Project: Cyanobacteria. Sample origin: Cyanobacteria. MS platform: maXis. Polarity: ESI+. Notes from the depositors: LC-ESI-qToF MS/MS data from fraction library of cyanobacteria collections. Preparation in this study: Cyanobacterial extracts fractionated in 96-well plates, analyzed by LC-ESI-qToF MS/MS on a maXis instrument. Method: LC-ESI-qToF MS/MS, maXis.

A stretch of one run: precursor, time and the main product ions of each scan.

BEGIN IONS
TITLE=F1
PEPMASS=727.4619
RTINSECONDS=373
109.1015 2
209.1080 1
236.1576 1
257.0524 1
336.2510 1
553.2614 1
603.7712 1
618.9374 1
641.3374 1
673.1182 1
707.4781 1
712.7634 1
723.5076 2
727.4584 100
END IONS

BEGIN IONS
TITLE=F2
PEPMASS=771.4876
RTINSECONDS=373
133.0797 2
188.1483 3
271.1432 2
293.2450 3
294.9379 2
297.0883 2
308.2753 2
585.3598 2
595.3892 2
686.3674 2
727.1819 2
747.0500 2
767.5261 4
771.4827 100
END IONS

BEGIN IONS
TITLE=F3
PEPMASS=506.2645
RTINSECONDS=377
135.0423 2
138.0914 3
150.0916 2
164.0719 2
164.1062 7
188.0641 3
192.1021 12
210.1137 2
220.2175 2
232.0928 2
330.2571 2
382.1917 2
434.2458 2
506.2634 100
END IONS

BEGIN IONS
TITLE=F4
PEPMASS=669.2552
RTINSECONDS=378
518.1910 5
535.1924 6
539.2296 6
540.2321 4
553.2455 21
554.2510 15
555.2504 5
567.2207 43
568.2214 9
569.2262 4
582.2465 46
583.2463 18
667.2363 6
669.2541 100
END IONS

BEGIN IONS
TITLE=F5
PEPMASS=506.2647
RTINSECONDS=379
107.0813 3
136.1127 2
164.0676 2
164.1071 9
165.1103 2
166.0877 2
188.0646 2
192.1013 11
193.1002 3
210.1144 2
434.2385 4
448.3023 4
470.2953 3
506.2640 100
END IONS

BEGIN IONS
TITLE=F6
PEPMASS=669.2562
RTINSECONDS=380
518.1937 1
533.2202 1
534.2205 1
539.2271 3
553.2417 7
554.2484 4
565.2394 2
567.2242 8
568.2281 4
582.2450 12
583.2497 6
584.2542 2
667.2354 2
669.2557 100
END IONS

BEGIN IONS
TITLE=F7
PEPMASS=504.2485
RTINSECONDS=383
133.1054 2
164.1069 3
166.0802 2
171.0683 3
192.1010 6
279.1935 3
309.2247 2
346.2782 4
392.2794 3
421.2177 3
485.3519 4
486.3434 3
502.3749 3
504.2502 100
END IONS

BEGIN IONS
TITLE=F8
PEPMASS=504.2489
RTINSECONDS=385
155.0724 1
243.1244 1
271.1541 1
359.2069 1
392.2772 1
408.2586 1
421.2189 1
438.1927 1
444.2272 2
446.2214 1
485.3484 2
486.3468 1
502.3681 2
504.2501 100
END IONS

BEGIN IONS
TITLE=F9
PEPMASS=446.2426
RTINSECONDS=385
134.9973 3
214.0883 3
233.2102 3
236.8655 3
251.1652 4
275.1209 4
283.9922 3
307.9866 3
339.1819 3
359.0262 3
365.1424 3
375.2516 3
431.7299 3
446.2449 100
END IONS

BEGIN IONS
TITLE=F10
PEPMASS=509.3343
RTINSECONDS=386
115.0366 2
133.0894 2
228.1561 2
247.1315 2
287.1416 3
382.1833 3
421.2315 2
431.1346 2
478.3429 2
506.2484 29
506.3696 5
507.2520 15
507.3296 100
509.3346 11
END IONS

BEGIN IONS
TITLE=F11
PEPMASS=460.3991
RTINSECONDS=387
122.0611 44
127.0378 37
191.1556 39
209.9556 49
240.1140 47
305.9603 44
306.0822 49
316.2242 45
317.8508 43
337.1649 69
383.2235 37
386.9142 44
452.2642 38
460.3997 100
END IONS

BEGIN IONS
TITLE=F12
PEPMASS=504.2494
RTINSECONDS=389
149.1331 6
274.1768 5
359.2079 8
391.2930 5
392.2758 8
435.2302 7
453.1019 6
460.2002 6
461.6743 6
485.3393 14
486.9200 6
502.2473 6
502.3849 9
504.2460 100
END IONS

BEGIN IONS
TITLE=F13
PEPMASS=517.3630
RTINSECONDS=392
121.0843 42
164.0699 42
168.1354 47
239.1461 40
249.1310 52
265.0594 39
292.2615 90
293.2649 100
320.2549 76
324.2851 88
329.0929 43
352.2804 97
353.2835 46
517.3700 56
END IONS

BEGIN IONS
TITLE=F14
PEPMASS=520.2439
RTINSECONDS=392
292.2594 6
293.2641 2
324.2855 3
326.1750 1
352.2840 7
353.2225 1
353.2860 3
446.6937 1
452.4962 1
468.3349 1
486.3263 2
517.3689 2
518.3661 2
520.2432 100
END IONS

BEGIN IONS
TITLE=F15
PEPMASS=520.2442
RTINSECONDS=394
352.2810 1
357.3002 1
520.2438 100
END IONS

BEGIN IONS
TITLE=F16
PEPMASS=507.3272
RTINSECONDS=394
97.1086 9
145.0707 10
166.0901 12
173.0640 11
189.1381 10
200.0958 11
290.8373 9
320.1394 10
432.7301 12
491.8202 10
504.8174 10
505.2267 9
505.2873 14
507.3275 100
END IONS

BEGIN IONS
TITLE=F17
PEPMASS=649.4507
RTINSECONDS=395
116.0739 11
195.0798 11
213.0145 10
263.2222 12
319.2462 10
380.8888 12
410.1622 10
413.2030 9
447.4176 10
487.2274 9
546.2670 10
604.3052 10
617.8691 12
649.4474 100
END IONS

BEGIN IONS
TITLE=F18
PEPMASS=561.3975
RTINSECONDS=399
103.0390 9
119.0843 10
128.0180 11
173.0901 8
244.1020 8
261.1306 8
270.3116 8
278.2119 9
350.8846 9
451.0661 9
461.2721 8
515.4592 9
537.3304 9
561.3945 100
END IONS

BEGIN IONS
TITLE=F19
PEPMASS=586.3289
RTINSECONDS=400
111.1172 11
208.0930 11
249.2573 11
267.2698 43
310.1699 11
341.3051 99
342.3050 12
359.3163 91
360.3208 30
416.8531 11
506.7545 14
552.3323 11
568.3160 12
586.3293 100
END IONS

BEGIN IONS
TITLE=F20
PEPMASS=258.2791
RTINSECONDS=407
107.0844 6
109.0998 7
173.0565 7
177.1147 8
177.9925 7
182.1507 7
183.1163 7
200.0033 6
201.1308 7
218.9407 7
239.2298 10
242.1786 7
256.2622 11
258.2794 100
END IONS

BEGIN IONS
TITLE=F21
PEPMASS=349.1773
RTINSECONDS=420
149.0217 3
158.9961 3
185.9576 3
212.0167 3
220.9357 3
242.9688 3
246.8934 3
258.9103 3
273.2995 4
282.9042 3
302.8904 3
305.9462 3
347.1449 4
349.1786 100
END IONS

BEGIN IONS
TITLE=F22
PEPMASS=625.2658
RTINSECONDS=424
473.1827 10
475.2119 11
504.2011 13
531.2262 10
547.2297 13
548.2343 13
561.2441 10
575.2256 18
589.2408 11
590.2442 21
607.2531 31
608.2480 24
623.3897 17
625.2637 100
END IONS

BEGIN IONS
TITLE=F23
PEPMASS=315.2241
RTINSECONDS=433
71.9864 10
135.1148 10
219.1345 11
238.2759 11
242.1749 12
266.1135 12
270.1481 11
277.1772 11
302.1111 12
312.8245 10
313.1360 10
313.2097 25
313.3316 10
315.2247 100
END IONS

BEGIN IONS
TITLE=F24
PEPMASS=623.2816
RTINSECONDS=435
184.0788 11
226.9578 17
325.2523 10
488.2433 14
545.2308 12
561.2464 27
562.2541 22
563.2596 18
564.2618 12
574.2393 14
599.8813 10
619.4156 12
621.3320 12
623.2848 100
END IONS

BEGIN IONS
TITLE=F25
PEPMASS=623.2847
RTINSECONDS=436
309.2067 4
384.7292 5
473.2028 5
517.2576 8
525.2992 5
561.2473 19
562.2513 11
563.2620 11
564.2623 7
573.2424 7
619.4326 6
620.4108 5
620.4445 14
623.2870 100
END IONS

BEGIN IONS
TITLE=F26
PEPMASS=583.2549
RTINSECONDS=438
213.1370 11
307.9794 10
429.6644 11
459.3262 10
539.2233 12
554.2515 18
555.2640 16
568.2356 15
570.2397 12
581.2324 14
581.3083 39
581.3636 21
581.4037 15
583.2557 100
END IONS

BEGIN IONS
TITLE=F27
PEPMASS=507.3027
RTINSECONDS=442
111.0436 8
136.9975 4
179.1090 4
193.0863 5
194.9970 10
226.9606 4
237.0150 4
251.0238 8
251.0604 4
294.2038 4
306.8969 4
428.2620 4
505.7680 4
507.3010 100
END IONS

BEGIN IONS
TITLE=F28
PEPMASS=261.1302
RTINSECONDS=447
118.0616 4
188.0696 7
194.9271 6
221.9634 4
245.0517 5
258.2752 6
259.0794 6
259.1482 7
259.2800 14
261.1313 100
END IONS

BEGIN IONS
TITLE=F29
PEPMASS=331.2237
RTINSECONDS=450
137.9149 4
202.8979 5
219.0674 5
242.9196 4
265.1120 4
266.1078 4
293.2223 4
303.8927 5
313.2762 6
329.0813 8
329.1155 4
329.1729 12
329.2406 7
331.2233 100
END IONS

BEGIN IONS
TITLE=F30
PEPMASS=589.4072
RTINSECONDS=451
155.0307 4
173.0719 5
187.7829 4
275.2027 6
279.1961 5
315.1951 4
333.2000 9
396.2909 5
516.4360 4
558.6869 5
571.4142 4
587.3969 5
587.5293 4
589.4055 100
END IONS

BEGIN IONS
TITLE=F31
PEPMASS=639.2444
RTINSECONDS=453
273.1824 10
493.2178 13
503.2108 12
525.2416 8
536.2285 8
552.2375 34
552.3121 13
553.2403 13
565.2097 9
568.2535 8
569.3452 9
611.2509 9
635.4306 8
639.2436 100
END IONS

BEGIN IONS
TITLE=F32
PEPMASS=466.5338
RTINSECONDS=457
224.0833 9
229.1104 8
262.9152 10
297.1585 8
300.0646 9
359.7210 9
365.2076 10
373.2077 9
373.7154 11
435.2444 9
463.2936 18
464.2751 25
464.3759 11
466.5351 100
END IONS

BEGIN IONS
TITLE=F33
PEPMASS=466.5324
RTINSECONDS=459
136.9303 8
240.1696 6
286.3109 7
289.1298 7
291.1944 6
303.1401 6
356.2708 8
423.2037 7
436.2489 7
463.2757 16
463.3871 7
463.7798 11
464.2816 17
466.5362 100
END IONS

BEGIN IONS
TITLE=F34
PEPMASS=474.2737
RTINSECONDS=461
103.0533 5
163.0419 6
188.0997 5
290.9973 6
314.1253 6
325.9562 5
328.1734 6
336.9240 5
361.2012 5
387.1921 7
413.3289 6
452.1329 5
472.4493 5
474.2735 100
END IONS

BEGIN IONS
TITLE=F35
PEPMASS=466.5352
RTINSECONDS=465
141.1423 14
245.1170 10
254.0969 9
267.1666 9
292.9353 10
296.2865 8
301.1435 9
316.2272 9
335.1210 8
422.2740 8
457.1568 8
464.2700 20
464.7738 17
466.5337 100
END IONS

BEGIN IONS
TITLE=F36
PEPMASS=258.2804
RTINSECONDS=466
95.0990 11
107.0822 12
119.0888 11
145.1403 11
168.0504 11
170.0688 10
178.0639 12
190.0151 12
217.0948 10
219.9781 10
236.9814 10
238.0980 10
256.2653 35
258.2771 100
END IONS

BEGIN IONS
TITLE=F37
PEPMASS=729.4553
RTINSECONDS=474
199.0892 6
262.9188 5
288.9272 6
394.8026 6
433.8197 5
461.1784 6
479.5569 5
508.8657 7
576.2999 6
598.7552 6
625.7850 9
675.3827 7
727.4548 32
729.4515 100
END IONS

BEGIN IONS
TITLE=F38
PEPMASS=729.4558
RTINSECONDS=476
195.1357 5
323.0702 5
337.1101 4
440.1107 5
573.8571 5
590.9846 4
591.4249 4
592.8439 4
658.3566 5
676.4236 6
725.4697 5
726.5352 5
727.4518 16
729.4528 100
END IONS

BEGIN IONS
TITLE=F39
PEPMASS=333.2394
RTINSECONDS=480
200.8570 8
224.0916 7
249.1471 7
257.1137 7
266.1190 7
273.1361 13
282.1468 7
288.1389 7
289.1358 7
294.9216 6
300.3121 7
307.1032 6
312.0266 6
333.2392 100
END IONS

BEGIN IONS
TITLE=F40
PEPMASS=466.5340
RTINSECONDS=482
181.0323 11
214.2483 7
298.9858 7
310.9167 10
327.8492 6
327.9357 7
329.0936 8
332.1733 7
375.8568 7
400.8849 8
463.2794 7
463.7815 14
464.2818 8
466.5337 100
END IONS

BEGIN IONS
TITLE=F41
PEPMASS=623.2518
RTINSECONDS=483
491.2492 7
492.2121 9
500.2166 8
501.2245 14
502.2281 6
535.2383 6
547.2291 10
549.2027 7
551.2239 8
551.7977 7
563.2275 12
564.2318 8
621.2334 7
623.2491 100
END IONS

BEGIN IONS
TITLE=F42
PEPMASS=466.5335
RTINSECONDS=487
134.0989 8
241.8778 6
250.0869 6
253.0668 7
305.1526 6
308.8630 6
317.0771 6
351.3660 7
400.1154 7
415.7069 6
463.1708 8
463.2958 9
463.7849 8
466.5356 100
END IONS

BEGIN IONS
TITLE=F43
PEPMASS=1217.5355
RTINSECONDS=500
200.9494 4
443.2379 4
516.9147 5
591.2586 8
591.3746 5
592.2582 9
609.2675 100
610.2742 46
611.2772 12
631.2724 4
892.9041 3
927.2517 4
1166.6483 4
1198.0662 4
END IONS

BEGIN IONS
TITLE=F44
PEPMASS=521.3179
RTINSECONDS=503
111.0464 13
112.0504 2
136.9942 3
151.0349 2
176.9872 3
194.9964 5
251.0238 11
283.1167 3
418.4993 2
485.7884 4
518.3391 2
518.8391 4
519.3601 2
521.3178 100
END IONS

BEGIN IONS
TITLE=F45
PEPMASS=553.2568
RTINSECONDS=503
113.0512 7
152.0688 7
193.1194 9
194.9381 8
276.2106 12
303.0737 9
364.2989 8
479.2169 8
508.2911 8
527.3022 7
550.4623 12
551.2182 9
551.3509 17
553.2549 100
END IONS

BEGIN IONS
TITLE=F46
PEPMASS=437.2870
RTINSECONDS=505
122.9773 6
145.0204 7
170.9888 6
173.0745 5
199.1510 5
273.0510 6
276.0618 5
313.0641 6
317.9035 7
393.7831 8
397.2385 5
427.7351 7
435.3020 7
437.2861 100
END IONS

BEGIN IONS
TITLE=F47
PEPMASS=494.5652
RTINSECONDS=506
90.9757 7
149.1744 7
158.9181 6
158.9608 7
220.9296 14
349.2353 7
383.8505 9
423.2479 8
437.2338 9
449.2339 7
455.3330 8
492.2941 7
492.7697 9
494.5633 100
END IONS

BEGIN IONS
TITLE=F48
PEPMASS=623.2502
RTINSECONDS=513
474.2448 3
491.2072 5
492.2271 3
501.2272 7
502.2261 3
503.2050 4
519.2349 12
520.2462 6
536.2421 14
537.2407 7
538.2499 3
563.2217 3
605.2370 3
623.2482 100
END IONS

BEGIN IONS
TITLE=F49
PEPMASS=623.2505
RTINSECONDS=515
477.2265 3
491.2127 4
492.2120 2
492.2507 2
501.2281 5
502.2275 2
519.2386 7
520.2455 3
536.2410 10
537.2463 5
563.2334 2
605.2356 3
606.2411 2
623.2490 100
END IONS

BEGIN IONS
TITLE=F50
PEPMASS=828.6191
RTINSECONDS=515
144.1007 19
218.1400 18
226.9524 26
236.1486 15
290.1569 17
496.3504 27
498.3785 14
499.3837 14
514.3720 19
568.3791 21
708.5114 14
776.5932 17
810.5962 28
828.6172 100
END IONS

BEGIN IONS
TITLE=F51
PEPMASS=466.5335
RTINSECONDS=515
172.0653 7
242.2840 11
362.1887 5
419.2448 7
429.6801 6
430.8071 6
438.4915 6
444.4211 6
449.6896 6
463.2956 21
463.7758 9
464.3113 20
464.7842 6
466.5347 100
END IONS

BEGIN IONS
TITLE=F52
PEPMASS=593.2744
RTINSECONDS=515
133.0959 7
149.0165 7
286.1387 8
296.2146 8
310.1306 7
446.2144 7
460.2142 24
463.2515 10
492.2523 8
505.2321 20
533.2548 27
534.2650 18
590.4174 10
593.2749 100
END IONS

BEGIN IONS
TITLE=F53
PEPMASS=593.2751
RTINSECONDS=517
312.1670 4
357.7069 4
400.1875 3
417.2670 4
447.2180 4
460.2241 4
505.2250 4
525.2838 5
533.2546 15
534.2539 8
575.2663 4
590.3815 4
591.4141 7
593.2752 100
END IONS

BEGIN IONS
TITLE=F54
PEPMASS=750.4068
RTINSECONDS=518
226.9517 9
268.9622 9
354.1510 8
401.1115 8
507.2106 9
578.1602 10
654.3330 10
693.3455 14
709.3821 100
710.3816 46
711.3786 53
712.3740 25
713.3848 15
746.5083 16
END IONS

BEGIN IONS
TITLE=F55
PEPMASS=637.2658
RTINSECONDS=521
226.9496 3
362.9252 4
430.9091 4
475.2094 3
491.2437 10
492.2400 4
501.2310 4
503.2167 4
535.2329 3
550.2554 34
551.2574 15
552.2623 4
617.4284 3
637.2640 100
END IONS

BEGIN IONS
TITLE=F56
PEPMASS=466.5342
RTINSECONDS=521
95.0485 5
187.0580 4
192.9424 4
228.2696 4
239.8791 4
270.3198 5
273.1264 4
283.0997 4
310.9019 5
321.1263 5
383.2733 4
434.2007 4
463.2866 6
466.5317 100
END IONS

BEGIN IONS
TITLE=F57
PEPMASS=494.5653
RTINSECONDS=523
144.0774 7
188.1238 5
226.9453 5
270.3344 6
275.1034 5
292.9214 5
399.6852 5
401.2624 6
431.2859 5
451.3069 5
479.3340 5
486.3619 5
491.3034 5
494.5624 100
END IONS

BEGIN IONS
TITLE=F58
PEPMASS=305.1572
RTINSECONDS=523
119.0864 8
149.0163 9
171.1370 8
179.0343 7
200.8593 9
210.0127 10
216.1952 8
250.1653 8
251.1106 24
262.8540 7
273.1120 7
303.0988 15
303.1544 11
305.1573 100
END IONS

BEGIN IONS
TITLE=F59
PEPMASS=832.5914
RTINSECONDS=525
205.0730 11
319.2290 12
345.2396 16
394.2710 14
431.2764 24
478.2635 11
503.3002 13
573.3598 15
631.4242 14
728.5256 11
745.5206 36
746.5247 17
830.5153 10
832.5915 100
END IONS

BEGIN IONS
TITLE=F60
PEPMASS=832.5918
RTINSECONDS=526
307.1897 19
319.2237 14
431.2782 20
503.3078 15
505.3257 15
601.4084 16
603.4213 15
643.4224 24
644.4136 35
727.5022 16
745.5200 25
746.5375 21
829.6119 18
832.5898 100
END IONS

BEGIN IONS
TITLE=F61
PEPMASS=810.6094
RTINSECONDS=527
184.0721 10
226.9506 9
305.8694 9
512.3511 8
514.3708 27
568.3802 9
610.4348 11
708.4952 14
776.6072 10
777.6078 8
792.5925 16
793.6106 9
808.5610 8
810.6115 100
END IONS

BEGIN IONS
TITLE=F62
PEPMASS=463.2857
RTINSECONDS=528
151.1157 28
170.0792 22
266.8219 22
276.1180 22
278.9762 22
339.1884 28
428.3528 24
444.3120 21
452.4922 21
460.3027 28
460.9050 22
461.3164 27
461.3580 24
463.2850 100
END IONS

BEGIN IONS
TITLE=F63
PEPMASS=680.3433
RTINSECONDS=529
501.2254 8
504.2561 5
505.3797 5
507.3771 5
574.3121 7
586.3149 12
587.3168 7
602.3209 6
662.3339 100
663.3366 37
664.3392 17
678.3665 6
678.4750 5
680.3455 39
END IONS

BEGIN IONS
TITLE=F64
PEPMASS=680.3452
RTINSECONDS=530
158.9633 19
233.1275 8
459.2486 10
487.2160 8
501.2339 11
586.3195 20
587.3115 15
603.3186 13
604.3257 8
613.3411 8
662.3317 100
663.3370 54
664.3372 18
680.3423 42
END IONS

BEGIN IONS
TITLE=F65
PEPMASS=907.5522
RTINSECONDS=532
226.9472 21
258.1508 6
302.1831 6
356.9156 6
362.9257 6
462.0366 6
463.2352 7
625.2954 6
654.1883 6
672.3790 8
806.6422 7
815.7515 6
903.5558 8
907.5487 100
END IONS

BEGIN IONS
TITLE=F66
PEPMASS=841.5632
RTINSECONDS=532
136.1250 9
226.9503 13
270.9757 9
289.1047 11
294.9511 9
362.9243 14
553.2512 10
570.9548 11
837.5972 15
837.6437 11
838.5224 10
838.5961 11
839.6060 15
841.5541 100
END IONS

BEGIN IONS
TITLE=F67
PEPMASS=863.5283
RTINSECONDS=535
226.9521 12
247.2087 10
291.0949 9
335.2147 8
404.1179 10
418.2505 10
588.3923 10
594.6365 13
763.4263 9
764.4166 9
859.5361 24
860.5466 18
861.5057 10
863.5252 100
END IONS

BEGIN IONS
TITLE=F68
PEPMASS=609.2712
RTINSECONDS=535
189.1105 10
310.0951 9
365.1485 9
449.2363 10
463.2097 16
478.2410 12
521.2058 11
537.2424 12
550.2547 49
551.2558 19
590.3492 10
605.4180 10
607.2914 17
609.2704 100
END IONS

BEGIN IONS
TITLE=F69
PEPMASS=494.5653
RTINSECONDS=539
116.0675 6
149.0602 7
158.9632 7
186.7942 10
220.9324 7
226.9452 7
249.0838 7
405.3395 6
471.2726 8
491.2332 8
491.2897 6
492.5412 10
492.6016 6
494.5653 100
END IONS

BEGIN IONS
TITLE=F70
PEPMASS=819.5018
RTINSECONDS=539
226.9491 10
277.2269 10
301.2090 9
313.2858 10
323.1555 9
490.1267 9
586.8010 10
642.5645 9
693.8792 13
782.5747 9
815.4971 17
815.5377 14
816.5234 24
819.4938 100
END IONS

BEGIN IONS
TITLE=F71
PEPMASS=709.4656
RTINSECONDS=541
183.1403 2
419.7546 2
424.9081 2
428.2253 2
435.2969 2
661.4186 2
665.3400 2
693.4344 3
694.4515 2
705.5115 4
706.4642 2
706.5064 3
707.4828 4
709.4637 100
END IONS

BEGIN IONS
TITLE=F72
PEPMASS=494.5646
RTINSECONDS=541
156.9872 7
220.1406 7
226.9555 8
233.8880 8
270.3054 8
288.9237 10
394.7673 9
411.1749 7
437.2216 9
464.7373 9
476.4677 8
479.3567 8
492.5540 11
494.5660 100
END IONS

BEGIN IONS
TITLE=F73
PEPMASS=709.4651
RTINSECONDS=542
166.0413 3
226.9469 7
288.9159 3
301.1813 3
389.9651 3
390.3425 5
439.3051 4
672.4219 3
678.9196 3
696.5386 4
705.5070 12
706.5063 11
707.4548 5
709.4632 100
END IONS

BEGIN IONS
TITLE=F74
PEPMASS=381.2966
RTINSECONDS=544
109.1013 16
135.1006 7
154.1222 8
161.9857 9
296.1657 9
326.8862 8
342.1923 10
348.0785 10
359.9449 9
360.1073 11
360.9689 7
379.1996 9
379.3085 8
381.2951 100
END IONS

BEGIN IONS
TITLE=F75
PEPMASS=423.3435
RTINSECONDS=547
111.1149 7
155.1052 6
239.1564 8
282.9896 7
285.1062 6
288.9164 9
295.1914 7
342.1677 6
384.2251 8
402.2404 8
420.2707 7
421.2169 7
421.4249 6
423.3427 100
END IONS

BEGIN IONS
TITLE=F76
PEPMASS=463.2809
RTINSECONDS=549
137.0953 58
211.1995 51
214.2478 51
242.2905 74
270.3116 48
281.1389 100
297.0782 52
324.8678 51
349.1942 52
412.2970 49
418.8982 61
460.3536 56
461.1653 81
461.4132 61
END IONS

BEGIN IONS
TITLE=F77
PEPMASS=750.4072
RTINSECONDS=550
175.1334 5
226.9542 6
327.0240 5
347.1149 4
675.3621 4
693.3509 10
694.3591 8
695.3473 6
709.3788 100
710.3848 58
711.3765 48
712.3809 30
713.4005 6
750.4059 6
END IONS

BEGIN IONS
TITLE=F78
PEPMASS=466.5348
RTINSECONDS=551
158.9684 2
209.0220 2
226.9469 2
239.0940 2
270.3217 2
352.0828 2
364.3813 2
428.8226 2
463.2715 2
463.2965 2
463.7742 7
464.3060 3
464.4191 3
466.5355 100
END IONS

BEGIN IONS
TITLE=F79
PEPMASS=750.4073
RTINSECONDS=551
226.9508 4
317.0490 3
583.5660 3
653.3020 4
685.4492 3
693.3471 10
694.3507 4
708.2045 4
709.3129 4
709.3784 100
710.3839 59
711.3793 63
712.3815 17
713.3854 6
END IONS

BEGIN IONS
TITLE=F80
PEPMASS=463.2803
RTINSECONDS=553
129.9917 54
171.0619 34
215.9880 39
241.2718 33
243.2854 34
355.2045 32
385.2286 36
389.7104 32
394.2339 36
415.8617 35
433.7000 35
460.3160 40
461.4825 35
463.2801 100
END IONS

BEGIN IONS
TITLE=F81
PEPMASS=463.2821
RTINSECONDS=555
242.2926 23
288.9307 16
290.9098 16
308.8853 18
319.0057 19
332.2502 18
335.2863 20
341.3190 25
375.8923 23
389.2636 18
415.0150 19
443.2027 20
461.3939 16
463.2782 100
END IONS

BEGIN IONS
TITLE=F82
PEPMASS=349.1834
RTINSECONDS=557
99.0838 7
149.0191 6
155.1028 5
160.1375 6
160.9167 6
162.9123 6
247.1249 6
263.1806 6
290.2508 7
309.2098 5
331.2271 5
347.1685 8
347.2741 5
349.1846 100
END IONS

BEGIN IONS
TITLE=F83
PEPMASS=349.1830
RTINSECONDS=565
126.9687 6
129.9825 6
131.0693 6
142.1182 6
213.1075 6
227.1555 6
324.0040 6
331.3208 7
347.1375 6
347.1657 7
347.2149 8
347.2488 6
347.2780 10
349.1799 100
END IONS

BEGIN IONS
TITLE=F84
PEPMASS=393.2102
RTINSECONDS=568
149.0244 10
158.9599 6
165.0841 6
167.0332 6
226.9553 5
233.0523 6
256.0908 6
309.1789 6
342.0398 6
354.2006 5
379.3302 5
391.1622 5
391.3118 7
393.2086 100
END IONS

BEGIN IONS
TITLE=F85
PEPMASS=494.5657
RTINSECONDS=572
101.0048 5
165.1323 6
226.9496 8
249.1155 5
256.2654 7
270.3258 11
272.8046 5
297.1644 5
378.1983 7
426.9208 7
475.3345 5
491.7632 6
492.5559 15
494.5663 100
END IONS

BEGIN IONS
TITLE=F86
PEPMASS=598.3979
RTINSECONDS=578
149.1312 9
158.9603 10
264.9351 9
276.1553 8
310.1877 8
430.9168 9
516.7184 9
530.3248 9
572.9622 10
587.4028 9
595.3813 52
595.9293 19
596.3842 33
598.3996 100
END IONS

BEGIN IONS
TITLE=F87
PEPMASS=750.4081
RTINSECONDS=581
226.9522 1
401.9445 1
653.3109 2
654.3110 1
683.4286 2
693.3408 3
694.3631 1
695.3400 2
709.3781 100
710.3813 51
711.3784 55
712.3809 21
713.3810 5
750.4023 4
END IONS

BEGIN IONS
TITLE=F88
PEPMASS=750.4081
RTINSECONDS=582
195.0045 1
653.3138 2
654.3324 2
693.3517 2
694.3517 3
695.3417 2
709.3792 100
710.3826 50
711.3775 46
712.3798 24
713.3855 6
747.4362 2
747.8539 1
750.4081 4
END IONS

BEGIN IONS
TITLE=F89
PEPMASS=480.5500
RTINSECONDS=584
126.0531 5
135.1218 4
201.0796 4
213.0785 5
228.2624 4
256.3002 5
268.7532 5
277.9167 4
298.9199 5
312.1703 5
448.3696 4
462.3802 4
478.2938 4
480.5497 100
END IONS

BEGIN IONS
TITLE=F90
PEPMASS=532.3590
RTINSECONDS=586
144.0752 7
180.1013 6
226.9452 8
395.2321 11
395.7206 9
465.2168 7
521.3724 21
529.3265 20
529.4036 9
529.8138 11
529.8767 8
530.3798 11
530.4537 8
532.3577 100
END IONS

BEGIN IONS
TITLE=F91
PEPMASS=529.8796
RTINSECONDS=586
133.0844 55
188.1131 61
243.1144 71
243.1548 55
254.1382 71
260.9411 53
311.9347 52
391.9172 68
397.2305 56
510.3709 54
521.3709 89
526.3431 71
527.3873 89
529.8740 100
END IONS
